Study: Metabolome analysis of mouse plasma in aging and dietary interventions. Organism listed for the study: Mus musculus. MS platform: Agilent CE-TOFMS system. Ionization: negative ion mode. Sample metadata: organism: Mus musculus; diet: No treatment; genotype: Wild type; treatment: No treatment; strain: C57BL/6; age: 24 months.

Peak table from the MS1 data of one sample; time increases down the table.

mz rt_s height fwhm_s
61.191 233 2.5e3 5
120.243 234 6.6e3 7
60.827 234 2.8e3 8
121.740 234 1.6e3 5
121.805 234 1.5e3 5
60.881 234 2.9e3 7
61.118 234 2.9e3 9
120.486 235 4.4e3 5
58.714 235 4.4e3 3
60.546 235 4.0e3 8
60.600 236 3.6e3 7
120.613 236 3.8e3 5
118.591 236 1.9e3 5
118.281 237 2.3e3 5
155.004 237 1.7e3 31
118.401 238 2.2e3 5
60.528 239 4.0e3 6
123.994 239 2.3e3 8
121.779 239 1.6e3 7
92.314 240 2.6e3 7
124.036 240 2.3e3 6
120.780 240 3.0e3 7
60.094 241 1.0e4 13
60.185 241 7.2e3 15
118.123 241 2.2e3 8
77.023 241 1.7e3 15
60.863 242 2.9e3 9
152.060 242 1.9e3 5
60.438 243 4.4e3 3
120.985 243 2.7e3 3
118.350 243 2.2e3 6
92.191 244 3.8e3 9
61.263 244 2.3e3 4
92.359 244 2.3e3 7
89.021 244 1.5e3 7
61.532 244 1.7e3 5
60.492 245 4.2e3 13
121.324 245 2.3e3 5
61.332 245 2.2e3 6
124.031 246 2.0e3 5
152.064 246 1.9e3 14
61.090 247 3.2e3 14
137.048 247 1.8e3 15
123.991 248 2.3e3 39
194.989 248 1.5e3 8
60.361 248 5.4e3 10
120.984 248 2.7e3 5
61.254 248 2.3e3 4
117.997 248 2.1e3 4
118.490 248 2.1e3 7
61.601 248 1.8e3 7
120.268 249 6.2e3 7
61.473 250 1.8e3 5
58.968 250 4.4e3 4
61.154 250 2.7e3 6
61.191 250 2.5e3 7
118.528 250 2.1e3 5
124.036 252 2.1e3 6
60.167 252 7.1e3 11
682.023 252 2.1e3 71
89.025 252 1.5e3 21
91.036 254 2.3e3 5
121.471 254 2.0e3 6
118.642 254 2.0e3 8
92.147 256 7.4e3 9
118.249 256 2.3e3 5
60.094 256 1.0e4 8
92.191 256 3.7e3 12
92.133 257 8.1e3 4
92.163 257 4.4e3 6
61.109 257 3.0e3 6
60.465 258 4.3e3 5
152.060 258 2.0e3 5
92.380 258 2.2e3 5
61.866 258 1.5e3 8
96.970 258 1.5e3 27
58.749 259 4.4e3 5
106.026 260 1.8e3 5
62.058 260 1.6e3 9
58.696 260 4.2e3 5
60.823 260 3.0e3 5
118.224 260 2.1e3 7
120.173 261 8.2e3 12
124.035 261 1.9e3 7
61.838 262 1.5e3 5
58.879 262 4.3e3 4
118.667 262 2.0e3 6
120.485 264 4.6e3 5
58.972 264 4.4e3 6
61.090 264 3.4e3 17
92.426 264 2.0e3 11
92.537 264 1.6e3 5
61.436 264 1.9e3 6
120.754 266 3.1e3 7
121.369 266 2.2e3 11
118.928 266 2.0e3 5
122.043 267 3.2e3 5
118.851 267 1.8e3 5
60.185 268 7.1e3 32
60.167 268 7.0e3 8
